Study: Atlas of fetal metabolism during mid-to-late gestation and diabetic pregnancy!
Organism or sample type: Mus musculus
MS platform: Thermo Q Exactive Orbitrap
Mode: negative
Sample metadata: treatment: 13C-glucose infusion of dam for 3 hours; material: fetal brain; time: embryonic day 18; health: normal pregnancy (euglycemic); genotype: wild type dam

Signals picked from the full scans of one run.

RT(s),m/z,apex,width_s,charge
1361,290.015,1.7e4,159,-
1361,140.045,1.6e4,76,-
1361,82.028,1.6e4,131,-
1361,152.044,1.6e4,62,-
1361,124.050,1.6e4,96,-
1361,164.045,1.5e4,100,-
1361,139.049,1.4e4,80,-
1361,240.021,1.4e4,120,-
1361,189.957,1.4e4,156,-
1361,150.065,1.4e4,54,-
1361,91.029,1.4e4,234,-
1361,346.875,1.4e4,152,-
1361,92.024,1.3e4,87,-
1361,175.060,1.3e4,104,-
1361,138.029,1.2e4,121,-
1361,118.039,1.1e4,125,-
1361,120.995,1.1e4,167,-
1361,107.034,1.0e4,152,-
1361,266.036,1.0e4,145,-
1361,288.885,1.0e4,152,-
1361,120.055,1.0e4,117,-
1361,248.926,1.0e4,156,-
1361,149.045,1.0e4,107,-
1361,334.041,9.6e3,152,-
1361,371.963,9.5e3,128,-
1364,122.966,2.1e5,186,-
1364,188.937,1.6e5,183,-
1364,228.930,1.1e5,176,-
1364,184.966,1.1e5,211,-
1364,206.948,6.7e4,183,-
1364,166.955,6.3e4,186,-
1364,162.958,5.0e4,41,-
1364,294.902,3.3e4,47,-
1364,272.920,1.2e4,27,-
1364,312.912,1.2e4,20,-
1368,312.009,6.0e4,37,-
1368,334.893,1.6e4,44,-
1368,311.294,1.4e4,27,-
1371,325.182,2.2e5,24,1
1371,314.884,7.2e4,183,-
1371,339.197,6.5e4,20,1
1371,354.876,4.9e4,172,-
1371,195.904,3.6e4,24,-
1371,134.971,3.2e4,55,-
1371,143.914,3.2e4,20,-
1371,332.894,3.1e4,172,-
1371,376.858,3.0e4,169,-
1371,377.980,2.8e4,30,-
1371,414.842,2.5e4,30,-
1371,299.257,1.9e4,17,-
1371,166.045,1.7e4,75,-
1371,253.143,1.6e4,23,-
1371,315.883,1.3e4,30,-
1371,192.909,1.3e4,20,-
1371,257.238,1.1e4,27,-
1371,436.824,1.1e4,27,-
1371,234.148,1.0e4,17,-
1371,520.805,9.6e3,13,-
1374,328.923,1.6e5,179,-
1374,490.871,1.2e5,17,1
1374,406.900,1.0e5,37,1
1374,297.151,9.2e4,24,1
1374,235.120,6.7e4,20,1
1374,488.874,6.2e4,17,-
1374,117.927,4.7e4,20,-
1374,494.865,4.1e4,20,-
1374,392.861,3.1e4,41,-
1374,318.902,2.8e4,17,-
1374,272.882,2.7e4,23,-
1374,329.922,2.6e4,141,-
1374,264.159,2.5e4,30,-
1374,336.866,2.5e4,27,-
1374,316.905,2.4e4,17,-
1374,194.938,2.2e4,55,-
1374,207.010,2.0e4,20,-
1374,276.195,2.0e4,20,-
1374,361.258,1.7e4,23,-
1374,430.868,1.6e4,13,-
1374,248.164,1.5e4,23,-
1374,330.919,1.5e4,190,-
1374,114.932,1.4e4,20,-
1374,525.969,1.3e4,30,-
1374,485.130,1.3e4,13,-
1374,547.951,1.3e4,37,-
1374,235.132,1.1e4,17,-
1374,94.975,1.1e4,91,-
1374,498.825,1.1e4,20,-
1374,207.137,1.1e4,17,-
1374,388.889,1.1e4,30,-
1374,288.252,1.1e4,17,-
1374,251.038,9.4e3,65,-
1377,154.945,9.8e4,30,-
1377,189.130,6.9e4,23,-
1377,173.956,6.1e4,30,-
1377,292.190,3.7e4,20,-
1377,226.179,3.2e4,48,-
1377,208.933,2.5e4,45,-
1377,221.153,2.3e4,27,-
1377,183.028,2.2e4,78,-
1377,236.164,1.9e4,20,-
1377,316.043,1.8e4,72,-
1377,428.870,1.7e4,17,-
1377,308.055,1.3e4,91,-
1377,447.993,1.3e4,159,-
1377,156.953,1.0e4,48,-
1377,124.038,9.9e3,235,-
1377,496.861,9.7e3,13,-
1377,310.900,9.6e3,27,-
1381,235.180,9.8e4,27,1
1381,232.923,6.5e4,30,-
1381,96.976,6.4e4,230,-
1381,174.953,4.3e4,34,-
1381,205.158,4.2e4,24,-
1381,247.180,3.0e4,20,-
1381,133.064,2.5e4,23,-
1381,184.951,2.3e4,72,-
1381,160.075,2.2e4,20,-
1381,184.952,1.9e4,47,-
1381,278.185,1.8e4,13,-
1381,166.045,1.6e4,48,-
1381,167.052,1.6e4,44,-
1381,329.286,1.4e4,20,-
1381,195.101,1.4e4,37,-
1381,176.841,1.3e4,13,-
1381,172.991,1.2e4,41,-
1381,233.922,1.0e4,23,-
1381,393.954,1.0e4,27,-
1381,444.196,1.0e4,17,-
1384,248.971,4.2e4,17,-
1384,235.952,4.1e4,37,-
1384,233.189,3.5e4,13,-
1384,123.900,2.9e4,56,-
1384,158.910,2.5e4,20,-
1384,105.934,2.5e4,34,-
1384,167.117,2.1e4,27,-
1384,160.910,2.0e4,34,-
1384,336.325,1.5e4,31,-
1384,398.870,1.1e4,139,-
1384,219.138,1.1e4,111,-
1384,210.930,1.1e4,38,-
1384,174.945,9.9e3,31,-
1384,167.080,9.2e3,24,-
1387,114.934,5.0e4,146,-
1387,343.061,2.9e4,67,-
1387,163.111,2.5e4,17,-
1387,192.021,1.2e4,59,-
1387,313.929,9.6e3,31,-
1387,133.012,9.5e3,128,-
1387,219.208,9.3e3,129,-
1391,200.910,1.5e4,122,-
1391,95.984,9.7e3,57,-
1394,182.896,2.5e4,68,-
1394,120.044,2.2e4,34,-
1394,184.988,2.0e4,39,-
1394,183.030,1.5e4,35,-
1401,224.929,1.8e4,85,-
1405,411.087,3.7e4,67,1
1405,184.968,1.5e4,22,-
1409,116.932,2.3e4,132,-
1409,96.983,1.7e4,153,-
1409,167.051,1.5e4,14,-
1409,126.903,1.1e4,110,-
1412,139.005,4.2e4,167,-
1412,306.074,2.1e4,132,-
1412,175.023,1.3e4,81,-
1412,335.900,1.2e4,150,-
1416,396.023,4.4e4,122,-
1416,336.896,4.3e4,146,1
1416,182.979,2.6e4,47,-
1416,132.028,1.2e4,327,-
1416,184.943,1.1e4,18,-
1419,182.954,6.4e4,112,-
1419,79.955,2.4e4,87,-
1419,184.950,2.2e4,22,-
1419,166.045,1.9e4,43,-
1419,358.878,1.7e4,164,-
1419,321.105,1.0e4,67,-
1423,141.936,1.5e4,98,-
1427,124.005,2.7e4,118,-
1427,398.018,2.4e4,94,-
1427,135.028,1.2e4,117,-
1427,137.026,1.1e4,221,-
1430,186.931,2.5e4,132,-
1430,166.031,1.9e4,79,-
1430,94.982,1.1e4,47,-
1430,449.199,9.2e3,242,-
1434,184.936,6.9e4,121,-
1434,182.969,4.6e4,173,-
1434,182.973,2.8e4,185,-
1434,109.940,1.4e4,119,-
1438,276.930,7.5e4,214,-
1438,275.933,2.0e4,179,-
1438,136.940,1.2e4,133,-
1441,77.013,1.3e4,58,-
1445,470.005,2.3e4,222,-
1445,106.942,2.0e4,18,-
1445,167.052,2.0e4,40,-
1445,260.916,1.1e4,197,-
1445,215.065,9.8e3,176,-
1448,139.936,5.2e4,119,-
